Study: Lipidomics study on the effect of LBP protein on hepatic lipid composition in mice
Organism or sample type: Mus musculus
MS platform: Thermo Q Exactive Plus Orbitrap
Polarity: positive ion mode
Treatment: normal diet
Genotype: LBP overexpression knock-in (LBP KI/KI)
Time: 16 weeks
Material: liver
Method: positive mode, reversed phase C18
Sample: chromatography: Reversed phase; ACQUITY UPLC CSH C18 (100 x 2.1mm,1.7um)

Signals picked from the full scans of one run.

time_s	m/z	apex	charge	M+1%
927	992.7747	4.7e5	1	70
927	743.6191	3.7e5	1	47
927	692.6012	2.6e5	-	-
927	840.7112	1.8e5	1	58
927	997.7306	1.7e5	-	-
927	969.7706	1.2e5	-	-
927	717.6033	9.8e4	-	-
927	639.4992	9.1e4	-	-
927	385.3382	8.6e4	-	-
927	235.1337	7.8e4	-	-
927	350.2554	7.6e4	-	-
927	202.1081	7.4e4	-	-
929	942.7585	6.9e5	-	-
929	948.7177	2.9e5	-	-
929	666.5852	2.3e5	-	-
929	921.7644	1.7e5	-	-
930	1493.0263	9.3e5	1	90
930	764.6793	8.3e5	1	54
930	769.6346	6.0e5	1	47
930	1497.9799	4.2e5	1	94
930	795.6506	3.9e5	1	54
930	625.5219	3.6e5	-	-
930	792.7098	3.1e5	1	48
930	1475.9890	3.0e5	1	76
930	1519.9604	1.6e5	1	80
930	1517.0280	1.5e5	1	89
930	818.7227	1.4e5	-	-
931	790.6948	5.3e5	1	64
931	380.2155	1.8e5	-	-
931	614.4872	1.0e5	-	-
931	372.8829	8.1e4	-	-
933	871.6818	3.6e5	-	-
933	897.7530	1.6e5	-	-
933	887.6558	8.0e4	-	-
933	439.3818	7.3e4	-	-
934	1156.3326	1.0e6	1	87
934	1155.3313	8.5e5	-	-
934	921.6976	1.4e5	-	-
934	356.9104	9.7e4	-	-
934	923.7712	7.9e4	-	-
935	896.7420	1.6e5	-	-
935	362.9273	7.6e4	-	-
935	424.8983	7.4e4	-	-
937	838.7518	1.2e5	-	-
937	308.8593	8.8e4	-	-
938	816.7109	5.3e5	1	62
938	871.7391	4.0e5	-	-
938	873.7394	1.3e5	1	47
938	837.6400	1.1e5	-	-
938	869.7264	1.1e5	-	-
938	430.9154	8.2e4	-	-
938	685.4386	7.6e4	-	-
940	821.6663	4.1e5	1	54
940	278.8943	9.1e4	-	-
941	968.7744	6.7e5	1	68
941	973.7302	4.6e5	1	78
941	866.7270	4.5e5	-	-
941	872.6854	2.2e5	-	-
941	1416.9953	1.4e5	1	78
941	302.3064	8.6e4	-	-
942	842.7270	1.2e6	1	66
942	847.6819	8.2e5	1	59
942	1443.0114	7.9e5	1	86
942	1447.9663	3.8e5	1	96
942	573.4904	3.0e5	1	39
942	913.6718	2.3e5	1	67
942	1425.9854	2.1e5	1	101
942	890.7833	2.1e5	1	70
942	575.5060	1.8e5	1	53
942	863.6560	1.8e5	1	58
942	854.7283	1.5e5	-	-
942	918.8127	1.4e5	-	-
942	300.2179	7.5e4	-	-
944	892.7429	1.7e6	1	65
944	942.7584	8.4e5	1	64
944	897.6979	8.3e5	1	73
944	895.7444	4.6e5	-	-
944	947.7140	4.0e5	-	-
944	752.6793	1.8e5	-	-
944	910.7658	1.5e5	-	-
944	909.7689	1.3e5	-	-
944	1511.9328	1.2e5	-	-
944	399.3486	9.5e4	-	-
944	916.7982	9.2e4	-	-
944	845.7428	8.4e4	-	-
944	425.3276	7.5e4	-	-
945	1452.0000	1.4e6	1	84
945	1495.9605	7.6e5	1	91
945	1517.9464	4.1e5	1	95
945	778.6952	1.7e5	-	-
945	1002.8536	1.1e5	-	-
945	436.3438	1.0e5	-	-
945	882.7577	8.7e4	-	-
945	287.2419	8.0e4	-	-
945	538.1656	7.5e4	-	-
947	946.7861	1.3e6	1	61
947	1495.0434	9.5e5	1	82
947	939.6877	5.5e5	1	56
947	1499.9951	3.9e5	1	91
947	627.5384	3.8e5	-	-
